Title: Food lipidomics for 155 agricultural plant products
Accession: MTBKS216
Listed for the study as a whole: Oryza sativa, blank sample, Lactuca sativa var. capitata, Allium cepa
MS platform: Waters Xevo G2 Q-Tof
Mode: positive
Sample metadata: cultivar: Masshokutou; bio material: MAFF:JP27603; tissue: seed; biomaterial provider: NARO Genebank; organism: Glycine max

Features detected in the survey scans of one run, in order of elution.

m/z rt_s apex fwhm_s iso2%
183.1066 655 6.2e2 8 -
953.8611 656 1.9e3 5 -
901.8252 656 7.6e2 10 -
171.1019 657 8.5e2 11 -
211.1323 657 8.1e2 14 -
977.9265 658 1.5e3 9 -
227.1292 658 7.9e2 12 -
129.1031 659 1.3e3 13 -
372.3100 659 6.2e2 5 -
1018.9315 659 5.9e2 6 -
190.9595 660 1.2e3 7 -
477.3682 660 7.7e2 4 -
1045.9519 660 6.1e2 11 -
1053.9374 660 1.2e3 3 -
714.5032 660 6.6e2 10 -
207.1602 660 6.2e2 18 -
902.8049 661 1.4e3 6 -
449.3344 661 1.3e3 6 -
874.7698 661 1.1e3 5 -
239.1610 661 8.1e2 3 -
111.0930 661 7.3e2 8 -
1016.9377 662 1.8e3 16 -
193.1442 662 1.2e3 78 -
996.8213 662 9.7e2 7 -
485.4244 662 6.5e2 5 -
995.8409 663 1.1e3 9 -
237.1755 663 8.8e2 3 -
1044.9646 663 6.4e2 5 -
201.1129 663 5.9e2 10 -
980.8747 663 1.7e3 7 -
169.0829 663 1.0e3 4 -
171.1510 663 9.9e2 12 -
690.5049 663 8.1e2 13 -
902.8196 664 2.0e3 6 65
873.7694 664 1.3e3 3 -
420.3210 664 1.2e3 18 -
894.7557 664 1.1e3 15 -
116.1086 664 7.4e2 2 -
870.7627 664 7.3e2 9 -
871.7471 664 6.7e2 11 -
427.3814 664 1.8e3 7 -
183.1000 664 5.9e2 14 -
1005.8775 665 1.3e3 4 -
102.0912 665 5.9e2 7 -
217.1081 665 5.8e2 13 -
429.3754 666 1.6e3 6 -
167.1105 666 8.6e2 5 -
171.0993 666 7.5e2 13 -
130.1600 666 7.1e2 2 -
195.1215 666 5.8e2 13 -
1021.8644 667 6.9e2 5 -
229.1487 667 6.5e2 9 -
371.3128 668 9.7e2 21 -
1006.9245 669 8.2e2 6 -
1078.9945 670 1.3e3 7 -
936.9058 670 1.1e3 8 -
1127.0697 670 1.8e3 5 -
279.1560 670 1.6e3 14 -
984.8326 670 1.4e3 11 -
193.1424 670 8.3e2 10 -
1042.9508 670 7.8e2 6 -
1036.9458 670 7.1e2 3 -
690.5116 670 6.6e2 9 -
977.9313 671 1.1e3 6 -
449.3310 671 9.2e2 9 -
962.6810 671 6.2e2 4 -
185.1190 671 6.2e2 15 -
983.8548 671 1.6e3 7 -
978.8907 671 1.0e3 4 -
899.7642 671 8.7e2 10 -
900.7898 672 1.5e3 7 -
151.0976 672 8.1e2 20 -
193.1479 673 7.8e2 10 -
873.7644 673 5.7e2 6 -
1033.9472 674 1.2e3 11 -
714.5012 674 7.5e2 10 -
195.1434 674 5.9e2 5 -
900.8138 676 1.8e3 8 -
1031.9663 676 1.5e3 11 -
102.0935 676 6.3e2 11 -
309.2295 676 5.7e2 6 -
1017.9578 677 1.2e3 6 -
429.3746 677 1.1e3 9 -
1059.9635 677 7.7e2 12 -
1009.8670 677 2.3e3 5 -
211.1311 677 6.7e2 5 -
901.7860 677 6.4e2 6 -
1010.8534 678 1.5e3 8 -
902.8090 678 1.3e3 14 -
873.7784 678 1.1e3 5 -
171.1465 679 1.0e3 11 -
227.1279 679 8.2e2 22 -
1106.0048 679 7.6e2 11 -
872.7416 679 6.0e2 8 -
715.5183 679 6.0e2 4 -
1016.9605 679 1.0e3 7 -
271.2369 679 8.8e2 5 -
183.1032 679 8.2e2 3 -
449.3511 679 6.1e2 4 -
903.8280 680 8.4e2 5 -
195.1193 681 1.2e3 3 -
185.1156 681 5.8e2 3 -
1009.8623 681 1.3e3 3 -
995.8831 681 1.2e3 5 -
894.7519 681 7.8e2 10 -
199.1649 682 6.4e2 3 -
1029.9594 683 1.7e3 4 -
420.3210 683 1.2e3 8 -
169.0863 683 9.7e2 20 -
167.1055 683 8.6e2 8 -
904.8277 683 6.0e2 6 -
896.7864 684 1.3e3 7 -
902.8211 684 1.3e3 5 -
209.1173 684 1.2e3 2 -
211.1344 684 6.8e2 2 -
1056.9741 684 6.5e2 2 -
874.7792 685 1.1e3 2 -
227.1597 685 6.9e2 2 -
223.0971 685 5.7e2 4 -
103.1121 685 1.2e3 10 -
1019.9048 685 1.1e3 5 -
169.0835 685 1.1e3 1 -
1020.8908 685 9.9e2 3 -
171.1516 685 9.9e2 3 -
991.9307 685 7.4e2 2 -
782.5731 685 6.2e2 1 -
978.9450 685 1.1e3 1 -
1055.9589 685 1.1e3 5 -
902.8006 685 1.1e3 1 -
428.3768 685 7.3e2 5 -
190.9580 686 1.6e3 12 -
213.1119 686 9.2e2 1 -
102.0927 686 8.0e2 4 -
139.0471 686 8.1e2 3 -
117.0920 686 6.4e2 2 -
876.7978 686 1.7e3 2 -
901.8162 686 1.4e3 3 -
875.7852 686 1.3e3 5 -
193.1440 686 1.1e3 6 -
237.1688 686 7.7e2 6 -
894.7633 686 6.6e2 2 -
905.8127 686 6.2e2 2 -
872.7566 686 1.3e3 3 -
225.1130 686 5.9e2 3 -
990.9262 687 1.4e3 1 -
1055.9925 687 6.6e2 3 -
251.1865 687 1.9e3 3 -
227.1265 687 1.3e3 3 -
183.1004 687 1.0e3 4 -
449.3329 687 8.2e2 3 -
899.7711 687 7.1e2 5 -
1036.8627 687 6.7e2 2 -
714.5138 688 8.5e2 1 -
899.8171 688 6.0e2 2 -
101.0604 688 5.7e2 3 -
420.3164 688 1.4e3 11 -
169.0893 688 9.5e2 4 -
900.8270 688 6.0e2 2 -
981.8785 688 8.2e2 2 -
895.7415 689 6.7e2 2 -
450.3475 689 5.8e2 9 -
898.7932 689 1.7e3 2 -
227.1292 689 1.2e3 15 -
193.1478 689 1.1e3 2 -
444.3982 689 8.5e2 4 -
978.9318 690 2.2e3 6 -
872.7698 690 2.0e3 2 -
427.3824 690 1.6e3 2 46
894.7539 690 1.0e3 2 -
171.1477 690 9.9e2 9 -
399.3424 690 9.5e2 2 -
1043.9818 690 7.3e2 2 -
269.1364 690 6.2e2 2 -
213.1525 690 6.0e2 3 -
420.3222 690 1.4e3 4 -
444.4046 690 1.3e3 2 -
293.1773 690 6.6e2 3 -
427.3579 690 1.4e3 1 -
169.0855 690 1.0e3 4 -
393.2903 690 6.4e2 2 -
371.3141 690 8.6e2 9 -
227.1678 690 5.8e2 2 -
151.0974 691 1.0e3 6 -
251.1833 691 1.9e3 3 -
903.8186 691 9.7e2 4 -
185.1195 691 5.7e2 6 -
251.1861 691 1.9e3 2 -
211.1334 691 1.1e3 1 -
195.1257 691 7.1e2 5 -
199.1714 691 5.7e2 2 -
155.1085 691 5.7e2 5 -
167.0337 691 6.5e2 2 -
213.1104 691 5.9e2 2 -
399.3494 692 1.3e3 6 -
193.1412 692 9.4e2 2 -
877.8106 692 5.9e2 2 -
1015.9325 692 1.6e3 1 -
477.3696 692 7.1e2 2 -
1043.9439 692 6.4e2 4 -
982.8835 692 6.2e2 3 -
1044.9854 692 6.1e2 1 -
1043.9617 692 6.2e2 4 -
1005.9209 692 8.4e2 1 -
209.1137 692 7.1e2 2 -
427.3772 693 2.3e3 38 -
102.0934 693 5.8e2 5 -
205.0878 693 8.0e2 6 -
900.7971 693 2.1e3 2 -
902.8131 693 2.1e3 4 -
874.7815 693 2.0e3 5 -
876.7981 693 1.8e3 2 -
897.7681 693 1.4e3 8 -
903.8040 693 1.1e3 2 -
166.9623 693 7.7e2 2 -
895.7538 694 7.8e2 3 -
229.1977 694 6.2e2 2 -
444.4122 694 1.1e3 2 -
151.0989 695 9.4e2 3 -
1044.9680 695 7.8e2 4 -
870.7554 695 7.1e2 6 -
205.0920 695 6.1e2 4 -
899.7860 695 1.3e3 6 -
179.1068 695 8.1e2 1 -
901.8145 695 6.9e2 2 -
444.3985 695 1.9e3 2 -
171.1299 695 5.7e2 1 -
237.1732 696 9.1e2 2 -
449.3441 696 7.7e2 2 -
1040.9824 696 6.7e2 5 -
309.2222 696 6.5e2 3 -
504.3229 697 9.1e2 1 -
441.3024 697 7.6e2 1 -
894.7561 697 8.9e2 5 -
413.2672 697 8.1e2 2 -
1040.9434 697 7.9e2 4 -
129.1029 697 2.2e3 2 -
690.5079 697 7.6e2 8 -
111.0902 697 6.7e2 2 -
171.1028 697 5.9e2 13 -
902.8078 698 1.1e3 3 -
449.3363 698 8.9e2 7 -
155.1081 698 8.9e2 5 -
338.3319 698 6.5e2 2 -
399.3406 698 1.3e3 4 -
1043.9706 698 7.3e2 4 -
279.1588 698 1.9e3 7 -
157.0881 698 7.4e2 4 -
1044.9577 698 6.1e2 3 -
255.1592 698 6.0e2 8 -
228.1975 699 2.2e3 6 -
185.1159 699 7.6e2 2 -
896.7642 699 2.0e3 7 -
901.7990 699 1.2e3 5 -
195.1246 699 8.9e2 2 -
211.1357 699 8.1e2 7 -
428.3812 699 7.9e2 3 -
1007.8808 699 7.5e2 2 -
217.1069 699 6.4e2 2 -
872.7663 700 1.4e3 7 -
302.1963 700 8.1e2 2 -
207.1601 700 7.7e2 2 -
1041.9517 700 6.4e2 4 -
371.3176 700 5.9e2 2 -
190.9587 700 1.4e3 18 -
211.1329 700 7.7e2 4 -
904.8156 700 6.4e2 8 -
139.0435 700 5.7e2 2 -
875.7853 701 8.2e2 4 -
213.1136 701 7.7e2 4 -
114.0946 701 7.5e2 2 -
873.7573 701 8.1e2 4 -
141.1283 701 5.9e2 2 -
188.9591 701 1.6e3 17 -
896.7495 701 1.2e3 3 -
163.1344 701 5.7e2 3 -
714.5091 701 5.7e2 2 -
444.4034 702 9.1e2 4 -
115.0755 702 6.5e2 3 -
903.8150 702 6.1e2 5 -
195.1294 702 1.4e3 2 -
848.7583 702 8.0e2 3 -
1004.9294 702 5.7e2 2 -
149.9316 702 2.3e3 67 -
991.9357 702 1.4e3 2 -
228.1967 702 2.3e3 11 -
251.1857 702 2.0e3 6 -
171.1496 702 1.1e3 9 -
874.7800 703 1.3e3 4 -
1003.9513 703 1.2e3 2 -
193.1478 703 1.0e3 3 -
449.3361 703 9.1e2 4 -
215.1291 703 6.4e2 2 -
101.0583 703 9.2e2 2 -
280.1590 703 8.6e2 2 -
183.1042 703 6.5e2 2 -
279.1599 703 2.0e3 10 -
902.8189 703 1.5e3 5 -
992.9289 703 1.1e3 2 -
114.0909 703 7.1e2 6 -
1028.9505 703 8.1e2 4 -
399.3448 704 1.2e3 3 -
413.2613 704 9.6e2 4 -
371.3142 704 8.9e2 3 -
1028.9309 704 7.5e2 2 -
904.8297 704 6.7e2 4 -
964.9226 704 6.4e2 5 -
157.0857 704 5.7e2 3 -
876.8013 704 1.1e3 7 -
441.2946 704 6.1e2 1 -
193.1433 704 1.4e3 4 -
203.1272 704 9.6e2 1 -
1031.9686 704 7.8e2 2 -
201.1130 704 5.7e2 10 -
902.7766 705 7.2e2 2 -
167.0328 705 9.8e2 2 -
183.1011 705 9.6e2 2 -
125.9325 705 6.3e2 1 -
171.1459 705 1.3e3 4 -
996.9031 705 9.1e2 7 -
901.8226 705 9.1e2 3 -
195.1246 705 7.0e2 2 -
155.1054 705 6.7e2 3 -
875.8182 705 6.4e2 2 -
420.3198 706 2.1e3 14 -
1031.9550 706 1.6e3 5 -
399.3530 706 1.0e3 2 -
102.0922 706 6.8e2 10 -
449.3252 706 6.0e2 3 -
899.7851 706 1.6e3 5 -
874.7880 706 1.4e3 4 -
878.8080 706 8.8e2 2 -
877.7982 706 7.8e2 2 -
163.1344 706 6.2e2 5 -
896.7656 707 1.7e3 7 -
903.8129 707 6.7e2 3 -
428.3795 707 8.0e2 3 -
211.0937 707 8.0e2 2 -
441.2999 707 6.4e2 3 -
1033.9891 707 6.2e2 4 -
1012.8709 708 7.8e2 3 -
260.1490 708 5.8e2 3 -
995.8943 708 1.4e3 3 -
399.3511 708 9.1e2 3 -
1011.8643 708 6.5e2 3 -
123.0779 708 6.7e2 2 -
872.7609 709 7.6e2 2 -
895.7432 709 8.0e2 4 -
251.1848 709 2.2e3 13 -
193.1440 709 1.1e3 10 -
141.0905 710 5.7e2 3 -
1031.9694 710 1.2e3 3 -
371.3191 710 8.3e2 10 -
123.0818 710 6.4e2 2 -
893.7579 710 5.7e2 2 -
1017.9651 710 2.0e3 2 -
872.7690 710 1.3e3 8 -
413.2778 710 6.2e2 2 -
279.1623 711 1.9e3 2 -
897.7768 711 1.3e3 2 -
995.8948 711 1.1e3 2 -
894.7539 711 7.8e2 3 -
267.1111 711 6.1e2 1 -
1032.9731 711 8.8e2 4 -
318.1906 711 5.9e2 2 -
371.3106 711 8.2e2 2 -
413.2628 711 6.4e2 4 -
899.7955 711 9.4e2 3 -
873.7651 711 8.0e2 2 -
873.7790 712 6.8e2 3 -
280.1619 712 6.8e2 3 -
293.1779 712 7.5e2 2 -
209.1192 712 6.9e2 7 -
1031.9269 712 6.6e2 2 -
246.1733 712 6.1e2 3 -
157.0854 712 6.1e2 3 -
213.1132 712 6.0e2 6 -
205.0887 712 5.8e2 9 -
900.7875 712 1.5e3 2 -
267.1446 712 1.2e3 3 -
449.3328 712 8.3e2 3 -
207.1598 712 7.4e2 3 -
428.3805 712 7.2e2 5 -
894.7786 712 5.8e2 4 -
102.0941 712 6.3e2 2 -
1022.9028 713 6.4e2 1 -
111.0809 713 6.3e2 2 -
441.2972 713 6.0e2 4 -
899.7868 713 1.2e3 8 -
450.3395 713 1.1e3 1 -
371.3199 713 7.9e2 3 -
141.0923 713 6.4e2 8 -
205.0848 713 5.9e2 2 -
413.2732 714 7.1e2 2 -
714.4965 714 7.1e2 2 -
1018.9730 714 1.3e3 6 -
902.7900 714 8.8e2 4 -
183.1031 714 7.8e2 10 -
171.1025 714 6.5e2 7 -
874.7926 714 2.4e3 1 -
902.8186 714 1.7e3 3 -
